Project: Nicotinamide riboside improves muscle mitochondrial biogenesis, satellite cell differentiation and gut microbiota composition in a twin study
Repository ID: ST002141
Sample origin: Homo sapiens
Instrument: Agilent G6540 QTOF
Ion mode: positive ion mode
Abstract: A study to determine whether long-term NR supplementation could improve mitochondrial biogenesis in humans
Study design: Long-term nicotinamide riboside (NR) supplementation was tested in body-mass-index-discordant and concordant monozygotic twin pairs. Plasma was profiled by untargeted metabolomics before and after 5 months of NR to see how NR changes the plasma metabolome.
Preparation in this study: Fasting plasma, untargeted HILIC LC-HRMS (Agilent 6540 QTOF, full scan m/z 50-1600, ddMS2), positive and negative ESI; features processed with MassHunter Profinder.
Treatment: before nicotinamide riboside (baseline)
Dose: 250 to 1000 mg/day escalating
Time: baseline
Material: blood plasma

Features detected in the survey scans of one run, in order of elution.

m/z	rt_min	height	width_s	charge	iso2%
585.476	0.37	5.0e2	10	-	-
209.166	0.37	4.7e2	4	-	-
125.071	0.37	4.0e2	8	-	-
428.337	0.38	1.2e3	13	-	-
679.512	0.38	6.0e2	13	1	-
440.381	0.38	5.4e2	4	-	-
235.131	0.38	4.8e2	7	-	-
195.146	0.39	8.0e2	4	-	-
538.538	0.39	6.5e2	9	-	-
251.185	0.39	6.4e2	15	-	-
172.098	0.39	6.4e2	6	-	-
543.445	0.43	2.3e3	2	-	-
872.768	0.43	1.5e3	2	-	-
754.402	0.45	2.1e3	3	-	-
267.172	0.45	1.4e3	3	-	-
625.326	0.46	2.2e3	2	-	-
216.160	0.46	2.1e3	2	-	-
363.312	0.46	2.0e3	9	-	-
363.310	0.47	2.2e3	6	-	-
572.441	0.47	2.2e3	4	-	-
489.356	0.47	2.0e3	3	-	-
497.423	0.47	1.9e3	6	-	-
293.210	0.47	1.8e3	3	-	-
378.324	0.47	1.5e3	9	-	-
409.370	0.47	1.4e3	9	-	-
462.319	0.47	1.4e3	5	-	-
59.060	0.47	1.1e3	8	-	-
561.413	0.48	2.4e3	2	-	-
507.371	0.48	2.3e3	3	-	-
459.347	0.48	2.2e3	4	-	-
433.331	0.48	2.2e3	2	-	-
446.248	0.48	1.9e3	2	-	-
628.501	0.48	1.6e3	6	-	-
213.148	0.48	1.2e3	6	-	-
239.163	0.49	2.3e3	2	-	-
192.140	0.49	2.2e3	14	-	-
644.494	0.49	1.7e3	4	-	-
688.517	0.49	1.5e3	4	-	-
364.341	0.50	1.9e3	12	-	-
311.223	0.50	1.6e3	2	-	-
276.196	0.50	1.6e3	11	-	-
578.281	0.50	1.6e3	2	-	-
477.285	0.50	1.5e3	3	-	-
506.259	0.50	1.4e3	2	-	-
194.117	0.50	1.3e3	12	-	-
680.341	0.50	1.3e3	4	-	-
301.165	0.51	2.3e3	4	-	-
591.318	0.51	2.2e3	4	-	-
810.410	0.51	1.4e3	4	-	-
636.325	0.51	1.3e3	2	-	-
172.134	0.52	1.9e3	2	-	-
666.336	0.52	1.8e3	4	1	-
206.191	0.52	1.8e3	3	-	-
940.474	0.52	1.7e3	3	-	-
603.301	0.52	1.5e3	3	-	-
766.384	0.52	1.5e3	2	-	-
494.260	0.52	1.3e3	4	-	-
391.285	0.52	1.3e3	9	-	-
708.347	0.52	1.3e3	2	-	-
123.099	0.52	1.3e3	11	-	-
487.341	0.52	1.1e3	5	-	-
1012.495	0.52	1.1e3	4	-	-
135.117	0.53	2.4e3	7	-	-
284.332	0.53	2.2e3	2	-	-
884.446	0.53	2.0e3	4	1	-
840.422	0.53	1.9e3	2	-	-
768.399	0.53	1.8e3	4	-	-
561.289	0.53	1.8e3	2	-	-
530.284	0.53	1.8e3	6	-	-
1070.536	0.53	1.7e3	3	-	-
111.117	0.53	1.6e3	4	-	-
575.314	0.53	1.6e3	3	-	-
754.383	0.53	1.6e3	5	-	-
733.365	0.53	1.6e3	2	-	-
882.435	0.53	1.5e3	5	-	-
896.450	0.53	1.4e3	3	1	-
838.406	0.53	1.2e3	2	-	-
488.271	0.53	1.1e3	4	-	-
968.471	0.53	7.4e2	2	-	-
898.463	0.54	2.0e3	3	1	-
449.323	0.54	1.9e3	4	-	-
796.399	0.54	1.9e3	5	1	-
139.123	0.54	1.8e3	12	-	-
1200.598	0.54	1.7e3	2	1	-
970.485	0.54	1.6e3	3	1	-
559.276	0.54	1.6e3	2	-	-
826.410	0.54	1.5e3	3	-	-
1186.586	0.54	8.4e2	4	-	-
1098.536	0.54	7.7e2	2	-	-
868.428	0.54	6.8e2	6	-	-
1316.644	0.54	5.1e2	4	-	-
1028.526	0.55	2.2e3	2	1	-
926.460	0.55	1.7e3	5	-	-
1014.510	0.55	1.4e3	4	1	-
678.332	0.55	1.4e3	5	-	-
148.113	0.55	1.2e3	12	-	-
825.413	0.55	1.1e3	3	-	-
824.406	0.55	1.0e3	5	-	-
1026.510	0.55	1.0e3	3	-	-
346.131	0.55	1.0e3	5	-	-
